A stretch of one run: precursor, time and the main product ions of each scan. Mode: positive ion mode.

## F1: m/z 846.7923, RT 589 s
peak 40.023 50
peak 159.886 50
peak 210.103 50
peak 386.760 50
peak 405.737 50
peak 547.495 50
peak 549.513 50
peak 573.516 50
peak 575.537 75
peak 604.738 50
peak 609.545 50
peak 615.677 50
peak 634.319 50
peak 846.794 100

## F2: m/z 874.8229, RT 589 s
peak 298.073 18
peak 298.743 18
peak 300.132 36
peak 312.826 36
peak 447.867 36
peak 540.860 36
peak 575.537 71
peak 577.552 53
peak 601.532 71
peak 603.564 36
peak 623.710 36
peak 776.860 36
peak 802.800 36
peak 874.828 100

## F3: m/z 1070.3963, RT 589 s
peak 221.093 67
peak 316.051 67
peak 350.091 33
peak 350.772 33
peak 352.150 33
peak 369.142 100
peak 370.141 67
peak 403.290 67
peak 483.011 67
peak 539.818 67
peak 685.043 67
peak 818.715 67
peak 874.820 67
peak 1070.390 100

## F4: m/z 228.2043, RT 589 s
peak 67.054 100
peak 81.076 67
peak 93.068 33
peak 95.088 100
peak 96.080 33
peak 97.910 33
peak 101.981 33
peak 103.030 33
peak 107.066 33
peak 108.057 33
peak 109.107 100
peak 110.088 33
peak 133.061 67
peak 140.082 67

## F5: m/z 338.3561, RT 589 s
peak 57.070 47
peak 67.057 37
peak 69.072 88
peak 71.087 64
peak 81.073 61
peak 83.086 100
peak 85.104 30
peak 95.087 71
peak 97.105 96
peak 100.077 44
peak 107.087 30
peak 109.102 30
peak 111.118 37
peak 135.123 37

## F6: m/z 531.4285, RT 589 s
peak 71.087 40
peak 77.003 40
peak 83.087 40
peak 97.105 40
peak 105.005 100
peak 111.124 40
peak 123.016 40
peak 163.151 40
peak 168.120 40
peak 260.867 40
peak 284.280 40
peak 345.227 40
peak 402.438 40
peak 416.064 40

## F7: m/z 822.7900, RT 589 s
peak 44.975 33
peak 78.893 33
peak 124.081 33
peak 146.811 33
peak 208.059 33
peak 355.271 33
peak 438.045 33
peak 449.913 33
peak 503.040 33
peak 514.066 33
peak 523.506 49
peak 549.510 100
peak 551.541 66
peak 822.785 66

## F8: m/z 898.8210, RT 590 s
peak 46.920 22
peak 128.841 22
peak 186.174 22
peak 190.810 22
peak 260.109 22
peak 361.409 22
peak 370.074 22
peak 389.230 22
peak 450.241 22
peak 551.538 33
peak 599.538 84
peak 601.560 43
peak 881.800 63
peak 898.829 100

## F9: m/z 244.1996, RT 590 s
peak 55.053 66
peak 57.070 66
peak 69.051 66
peak 81.073 100
peak 83.089 66
peak 91.923 66
peak 93.069 66
peak 95.089 66
peak 97.101 66
peak 108.087 100
peak 109.111 66
peak 135.086 66
peak 149.137 66
peak 163.076 66

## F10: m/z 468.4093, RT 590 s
peak 50.002 66
peak 50.950 66
peak 51.950 66
peak 72.081 66
peak 98.036 66
peak 110.131 66
peak 123.909 66
peak 133.092 66
peak 136.071 100
peak 138.829 66
peak 195.217 66
peak 208.164 66
peak 212.029 66
peak 432.927 100

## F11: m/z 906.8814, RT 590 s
peak 46.054 66
peak 50.989 66
peak 83.936 66
peak 114.039 66
peak 116.085 66
peak 182.100 66
peak 199.021 66
peak 229.809 66
peak 231.787 66
peak 257.165 66
peak 261.830 66
peak 269.119 66
peak 286.690 66
peak 605.572 100

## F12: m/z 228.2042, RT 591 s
peak 41.040 10
peak 44.056 10
peak 44.948 10
peak 53.039 10
peak 55.055 36
peak 67.055 82
peak 69.073 16
peak 70.096 10
peak 79.055 16
peak 81.072 61
peak 83.087 16
peak 93.071 16
peak 95.087 100
peak 109.105 33

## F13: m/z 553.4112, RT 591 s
peak 92.008 11
peak 96.113 11
peak 118.086 11
peak 133.113 11
peak 149.127 11
peak 181.795 11
peak 185.222 11
peak 191.049 11
peak 194.076 11
peak 198.195 11
peak 254.909 17
peak 313.197 71
peak 356.093 17
peak 553.411 100

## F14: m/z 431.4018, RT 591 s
peak 46.066 100
peak 51.014 67
peak 70.882 67
peak 73.954 67
peak 81.068 67
peak 84.027 67
peak 87.862 67
peak 90.072 67
peak 98.888 67
peak 101.064 67
peak 117.976 67
peak 128.873 67
peak 136.076 67
peak 143.932 67

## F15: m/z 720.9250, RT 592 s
peak 103.933 30
peak 108.920 30
peak 115.967 30
peak 117.150 30
peak 129.906 30
peak 132.090 30
peak 143.028 30
peak 179.060 30
peak 192.905 30
peak 204.179 30
peak 237.234 30
peak 239.053 30
peak 613.859 100
peak 631.862 46

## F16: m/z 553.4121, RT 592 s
peak 54.023 8
peak 118.865 5
peak 119.895 5
peak 127.143 5
peak 130.977 5
peak 132.877 8
peak 145.106 5
peak 313.192 92
peak 337.960 8
peak 356.080 14
peak 360.096 8
peak 493.260 8
peak 516.858 8
peak 553.408 100

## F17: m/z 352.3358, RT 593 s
peak 81.074 100
peak 109.102 100
peak 118.109 100
peak 154.114 50
peak 155.098 50
peak 163.168 100
peak 186.022 100
peak 190.044 100
peak 194.119 100
peak 201.764 100
peak 221.201 100
peak 288.103 100
peak 315.035 100
peak 347.039 100

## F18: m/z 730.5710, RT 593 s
peak 141.822 32
peak 156.922 32
peak 184.078 100
peak 237.264 32
peak 259.912 16
peak 260.155 16
peak 266.286 32
peak 283.830 32
peak 399.264 32
peak 423.939 32
peak 577.862 32
peak 703.100 32
peak 704.528 32
peak 730.581 80

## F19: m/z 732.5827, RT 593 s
peak 61.077 29
peak 138.840 29
peak 176.134 29
peak 179.811 29
peak 184.080 90
peak 195.142 29
peak 210.817 29
peak 249.957 29
peak 320.277 29
peak 380.238 29
peak 465.778 29
peak 478.112 29
peak 494.800 29
peak 732.585 100

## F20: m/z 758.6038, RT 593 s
peak 142.140 40
peak 184.076 100
peak 221.087 40
peak 259.247 40
peak 269.765 40
peak 281.074 80
peak 283.279 40
peak 396.483 40
peak 429.108 40
peak 430.110 60
peak 464.396 40
peak 467.916 40
peak 503.122 60
peak 758.598 100

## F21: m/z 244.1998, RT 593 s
peak 67.055 67
peak 79.059 67
peak 81.074 67
peak 83.091 100
peak 84.047 67
peak 97.103 67
peak 111.047 67
peak 112.052 67
peak 124.114 67
peak 128.856 67
peak 133.917 67
peak 191.144 67
peak 197.116 67
peak 197.776 67

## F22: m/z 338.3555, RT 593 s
peak 55.055 45
peak 57.069 34
peak 69.070 100
peak 71.087 82
peak 81.071 49
peak 83.087 91
peak 93.072 29
peak 95.085 45
peak 97.102 66
peak 100.077 31
peak 111.120 40
peak 121.105 39
peak 125.101 31
peak 135.117 33

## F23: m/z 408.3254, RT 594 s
peak 79.055 67
peak 81.015 67
peak 97.067 67
peak 114.099 67
peak 125.096 67
peak 149.029 67
peak 225.100 67
peak 235.113 67
peak 237.218 67
peak 241.930 100
peak 253.131 100
peak 268.119 67
peak 275.902 67
peak 296.341 67

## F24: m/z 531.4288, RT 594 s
peak 57.070 22
peak 71.087 27
peak 73.029 16
peak 83.087 11
peak 85.104 31
peak 97.103 11
peak 99.119 16
peak 105.003 100
peak 113.136 11
peak 123.013 27
peak 128.827 11
peak 167.183 11
peak 291.200 16
peak 345.217 22

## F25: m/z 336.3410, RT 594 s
peak 50.919 50
peak 67.057 50
peak 86.013 50
peak 89.065 100
peak 95.087 50
peak 95.854 50
peak 104.968 50
peak 109.104 50
peak 150.026 50
peak 157.047 50
peak 167.043 50
peak 183.221 50
peak 185.048 50
peak 195.889 50

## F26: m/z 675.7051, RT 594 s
peak 59.081 25
peak 61.976 25
peak 88.915 25
peak 125.134 25
peak 135.895 25
peak 185.052 25
peak 224.180 25
peak 287.996 25
peak 295.253 25
peak 302.317 25
peak 303.318 25
peak 338.355 100
peak 594.631 38
peak 639.868 38

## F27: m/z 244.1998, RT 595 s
peak 55.056 100
peak 69.069 100
peak 79.056 100
peak 81.069 100
peak 97.068 100
peak 112.054 100
peak 116.851 100
peak 116.960 50
peak 118.010 50
peak 121.069 100
peak 181.080 100
peak 212.244 100
peak 226.097 100
peak 227.099 100

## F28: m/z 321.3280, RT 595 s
peak 83.088 67
peak 86.921 67
peak 95.092 67
peak 100.079 67
peak 121.105 67
peak 130.130 67
peak 142.110 33
peak 149.033 100
peak 172.094 67
peak 185.107 67
peak 278.134 67
peak 282.029 67
peak 282.147 67
peak 287.155 67

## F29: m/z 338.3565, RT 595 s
peak 57.071 50
peak 69.073 100
peak 71.086 45
peak 81.072 46
peak 83.089 95
peak 85.102 25
peak 95.088 34
peak 97.104 64
peak 109.102 34
peak 111.121 28
peak 114.095 33
peak 121.106 22
peak 135.122 35
peak 149.141 22

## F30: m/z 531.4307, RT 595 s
peak 44.956 16
peak 47.935 11
peak 57.074 11
peak 69.071 11
peak 71.088 37
peak 73.030 22
peak 83.088 16
peak 85.103 16
peak 97.105 22
peak 99.116 11
peak 105.001 100
peak 147.075 16
peak 345.222 16
peak 531.437 16

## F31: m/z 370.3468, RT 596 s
peak 71.088 33
peak 74.061 55
peak 81.072 42
peak 101.062 21
peak 102.059 42
peak 104.104 21
peak 107.069 21
peak 109.108 33
peak 111.083 21
peak 112.052 21
peak 114.063 21
peak 120.068 100
peak 122.961 21
peak 223.982 33

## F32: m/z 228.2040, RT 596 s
peak 41.040 13
peak 55.053 86
peak 67.058 54
peak 69.072 19
peak 79.059 19
peak 81.073 69
peak 83.086 41
peak 88.077 13
peak 93.072 19
peak 95.088 100
peak 97.106 13
peak 107.092 13
peak 109.105 25
peak 111.083 13

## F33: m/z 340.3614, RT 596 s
peak 44.049 79
peak 67.059 40
peak 69.070 40
peak 70.063 40
peak 71.081 40
peak 81.069 40
peak 83.086 40
peak 84.092 40
peak 90.056 79
peak 93.072 40
peak 95.088 40
peak 97.108 40
peak 223.988 100
peak 340.361 60

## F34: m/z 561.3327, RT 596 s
peak 46.068 27
peak 49.055 27
peak 57.889 27
peak 97.880 27
peak 199.860 27
peak 225.925 27
peak 239.873 27
peak 356.332 27
peak 373.227 27
peak 394.178 27
peak 450.727 27
peak 489.298 76
peak 517.296 100
peak 534.326 73

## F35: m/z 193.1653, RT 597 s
peak 41.042 30
peak 45.038 16
peak 53.941 30
peak 59.051 100
peak 93.102 30
peak 96.059 30
peak 103.093 16
peak 120.055 30
peak 121.106 30
peak 136.118 30
peak 150.133 30
peak 152.092 30
peak 169.877 30
peak 183.880 30

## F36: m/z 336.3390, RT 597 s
peak 67.052 100
peak 69.071 100
peak 81.069 100
peak 89.060 100
peak 94.974 100
peak 95.089 100
peak 134.996 100
peak 135.126 100
peak 137.051 100
peak 151.052 100
peak 155.063 100
peak 157.056 100
peak 169.129 100
peak 184.977 100

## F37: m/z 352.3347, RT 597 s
peak 46.067 66
peak 59.049 66
peak 60.049 66
peak 79.992 66
peak 81.075 66
peak 89.901 66
peak 99.059 66
peak 101.062 66
peak 107.088 66
peak 109.104 100
peak 114.105 66
peak 121.105 66
peak 132.048 66
peak 163.121 100

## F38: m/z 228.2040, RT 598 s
peak 41.041 15
peak 55.055 72
peak 60.047 15
peak 61.034 15
peak 67.054 78
peak 69.071 23
peak 81.071 87
peak 83.090 23
peak 91.057 23
peak 93.072 23
peak 95.087 100
peak 97.108 23
peak 105.073 23
peak 109.107 30

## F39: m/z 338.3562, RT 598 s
peak 55.055 28
peak 57.070 53
peak 69.072 98
peak 71.087 27
peak 81.069 32
peak 83.087 100
peak 85.103 25
peak 95.088 38
peak 97.103 60
peak 100.078 27
peak 109.104 27
peak 111.120 20
peak 121.108 26
peak 135.122 31

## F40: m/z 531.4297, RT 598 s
peak 53.966 8
peak 57.069 16
peak 71.086 48
peak 73.030 25
peak 83.089 16
peak 85.104 20
peak 97.103 12
peak 99.119 12
peak 105.004 100
peak 111.120 16
peak 123.013 25
peak 169.202 12
peak 291.212 12
peak 345.220 20

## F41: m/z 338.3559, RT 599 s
peak 57.072 77
peak 69.072 94
peak 71.087 65
peak 81.072 43
peak 83.087 100
peak 95.087 67
peak 97.105 87
peak 100.078 48
peak 107.087 30
peak 109.102 43
peak 111.120 52
peak 114.096 38
peak 121.106 33
peak 135.121 36

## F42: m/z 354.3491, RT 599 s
peak 55.054 15
peak 57.069 15
peak 60.990 15
peak 83.089 22
peak 95.088 22
peak 97.106 22
peak 109.102 22
peak 111.124 22
peak 162.062 22
peak 285.910 100
peak 312.913 29
peak 313.918 51
peak 340.922 70
peak 341.927 37

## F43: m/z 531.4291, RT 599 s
peak 57.077 13
peak 69.070 10
peak 71.087 16
peak 73.031 10
peak 77.007 6
peak 83.086 6
peak 85.104 21
peak 97.106 16
peak 99.123 6
peak 105.005 100
peak 111.120 10
peak 123.013 20
peak 273.206 10
peak 345.222 21

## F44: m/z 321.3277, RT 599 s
peak 51.034 50
peak 57.075 50
peak 68.932 50
peak 69.070 50
peak 71.087 50
peak 85.068 50
peak 123.122 50
peak 133.107 50
peak 146.959 50
peak 149.026 100
peak 192.238 50
peak 202.818 50
peak 209.910 50
peak 245.275 50

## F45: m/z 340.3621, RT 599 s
peak 43.022 50
peak 44.053 50
peak 55.054 50
peak 57.075 50
peak 64.020 50
peak 67.055 76
peak 70.075 50
peak 71.086 76
peak 81.908 50
peak 82.075 50
peak 83.089 50
peak 86.063 50
peak 90.056 100
peak 223.984 100

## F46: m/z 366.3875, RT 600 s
peak 69.073 50
peak 70.066 100
peak 71.087 50
peak 83.087 50
peak 101.064 50
peak 112.979 50
peak 116.077 100
peak 123.077 50
peak 126.999 50
peak 135.086 50
peak 138.931 50
peak 152.984 50
peak 161.017 50
peak 171.037 50

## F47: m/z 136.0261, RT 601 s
peak 65.041 8
peak 67.031 7
peak 91.053 10
peak 92.025 19
peak 94.041 6
peak 109.013 17
peak 119.040 100

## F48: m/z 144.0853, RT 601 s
peak 42.035 28
peak 55.056 28
peak 56.991 28
peak 70.066 70
peak 71.017 28
peak 77.041 28
peak 81.075 28
peak 84.047 28
peak 91.055 28
peak 103.058 28
peak 113.033 28
peak 115.058 42
peak 119.044 28
peak 144.087 100

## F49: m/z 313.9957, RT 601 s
peak 111.084 100
peak 125.959 50
peak 128.067 50
peak 129.911 50
peak 131.129 50
peak 131.869 50
peak 136.072 100
peak 150.037 100
peak 194.082 100
peak 242.930 100
peak 251.154 100
peak 252.134 100
peak 260.960 100
peak 268.198 100

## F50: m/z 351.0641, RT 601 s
peak 101.076 58
peak 134.993 39
peak 146.176 39
peak 147.082 39
peak 159.067 19
peak 161.996 19
peak 163.008 19
peak 164.002 19
peak 177.845 39
peak 197.798 39
peak 276.078 39
peak 307.372 39
peak 315.172 39
peak 333.179 100

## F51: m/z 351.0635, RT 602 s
peak 75.031 17
peak 98.986 17
peak 101.072 57
peak 104.914 11
peak 107.131 11
peak 114.146 11
peak 121.157 11
peak 122.980 11
peak 124.111 11
peak 147.085 17
peak 153.010 22
peak 309.151 22
peak 315.177 17
peak 333.179 100

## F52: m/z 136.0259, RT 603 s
peak 65.040 10
peak 67.030 7
peak 77.039 8
peak 91.056 8
peak 92.024 16
peak 94.040 7
peak 109.013 33
peak 119.038 100
peak 136.027 48

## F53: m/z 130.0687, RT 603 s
peak 41.040 27
peak 42.036 3
peak 43.020 4
peak 44.051 3
peak 53.041 3
peak 56.052 17
peak 57.073 6
peak 70.066 18
peak 77.041 18
peak 84.047 32
peak 85.031 3
peak 103.060 33
peak 128.058 3
peak 130.068 100

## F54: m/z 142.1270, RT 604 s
peak 41.037 5
peak 42.034 7
peak 43.020 5
peak 44.051 100
peak 46.048 5
peak 55.054 10
peak 60.048 5
peak 68.050 5
peak 69.070 5
peak 78.874 5
peak 80.050 5
peak 82.066 5
peak 83.026 5
peak 96.081 7

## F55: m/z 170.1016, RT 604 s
peak 57.072 9
peak 65.038 7
peak 69.070 7
peak 81.045 7
peak 83.064 25
peak 92.051 32
peak 93.058 100
peak 96.070 11
peak 97.030 11
peak 109.077 9
peak 124.092 31
peak 128.065 7
peak 152.069 7
peak 155.094 11

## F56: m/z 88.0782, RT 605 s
peak 41.042 7
peak 42.037 16
peak 43.019 100
peak 44.050 7
peak 46.065 27
peak 56.054 7
peak 58.031 5
peak 60.047 7
peak 73.051 5
peak 88.078 5

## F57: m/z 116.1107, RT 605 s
peak 42.036 7
peak 43.019 16
peak 44.051 3
peak 56.051 5
peak 68.052 3
peak 70.067 100

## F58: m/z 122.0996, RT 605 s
peak 41.041 40
peak 56.053 60
peak 57.036 60
peak 62.931 40
peak 77.044 40
peak 79.056 80
peak 80.051 40
peak 92.052 40
peak 93.066 40
peak 94.066 40
peak 95.063 40
peak 106.070 40
peak 107.080 60
peak 122.103 100

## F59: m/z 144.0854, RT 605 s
peak 41.040 24
peak 42.037 12
peak 43.019 24
peak 43.980 12
peak 53.053 12
peak 56.055 12
peak 57.034 24
peak 57.954 12
peak 77.044 24
peak 83.036 24
peak 103.055 24
peak 115.053 24
peak 139.831 24
peak 144.087 100

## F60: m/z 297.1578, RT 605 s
peak 44.960 100
peak 65.924 100
peak 73.051 100
peak 81.997 100
peak 122.031 100
peak 123.085 50
peak 125.858 50
peak 126.904 50
peak 127.980 100
peak 128.931 50
peak 189.096 100
peak 216.110 100
peak 255.151 100
peak 274.767 100

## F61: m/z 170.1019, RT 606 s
peak 44.051 5
peak 57.071 5
peak 65.038 12
peak 68.050 5
peak 72.082 9
peak 83.063 8
peak 92.051 50
peak 93.060 100
peak 96.072 10
peak 97.030 9
peak 109.080 5
peak 124.092 15
peak 155.089 10
peak 170.102 38

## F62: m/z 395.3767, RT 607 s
peak 50.029 50
peak 89.862 50
peak 97.105 50
peak 100.009 50
peak 125.943 50
peak 149.100 50
peak 165.938 50
peak 168.183 50
peak 186.026 50
peak 188.786 50
peak 190.086 50
peak 191.869 50
peak 378.106 75
peak 395.378 100

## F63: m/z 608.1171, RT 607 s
peak 107.106 12
peak 107.972 12
peak 114.896 12
peak 125.953 12
peak 126.063 12
peak 138.060 25
peak 140.171 12
peak 168.070 18
peak 186.083 25
peak 204.094 100
peak 309.296 18
peak 535.896 37
peak 562.912 18
peak 563.920 40

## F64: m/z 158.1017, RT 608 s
peak 41.039 30
peak 42.034 5
peak 46.030 25
peak 57.070 29
peak 60.046 8
peak 70.067 7
peak 84.082 7
peak 91.056 7
peak 102.095 8
peak 103.058 8
peak 113.063 8
peak 115.061 8
peak 143.077 20
peak 158.100 100

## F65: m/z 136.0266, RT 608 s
peak 65.041 19
peak 67.030 12
peak 77.040 14
peak 91.056 11
peak 92.025 19
peak 93.058 3
peak 94.041 13
peak 109.014 60
peak 119.038 100
peak 136.025 97

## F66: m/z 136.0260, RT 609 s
peak 65.040 14
peak 67.030 9
peak 77.039 13
peak 91.056 10
peak 92.025 19
peak 93.060 5
peak 94.042 11
peak 109.014 60
peak 119.038 92
peak 136.025 100

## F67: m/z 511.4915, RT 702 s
peak 71.089 100
peak 85.103 100
peak 99.122 100
peak 111.049 100
peak 114.928 64
peak 129.058 64
peak 131.155 64
peak 151.825 64
peak 153.966 64
peak 164.841 64
peak 171.019 64
peak 175.905 64
peak 403.166 100
peak 409.375 100

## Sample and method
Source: Homo sapiens
Mass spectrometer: ABI Sciex 6600 TripleTOF
Sample: genotype: wild type; strain: MCF-7; material: breast cancer cells; chromatography: Reversed phase; ACQUITY UPLC BEH Amide (100 x 2.1mm,1.7um)
Data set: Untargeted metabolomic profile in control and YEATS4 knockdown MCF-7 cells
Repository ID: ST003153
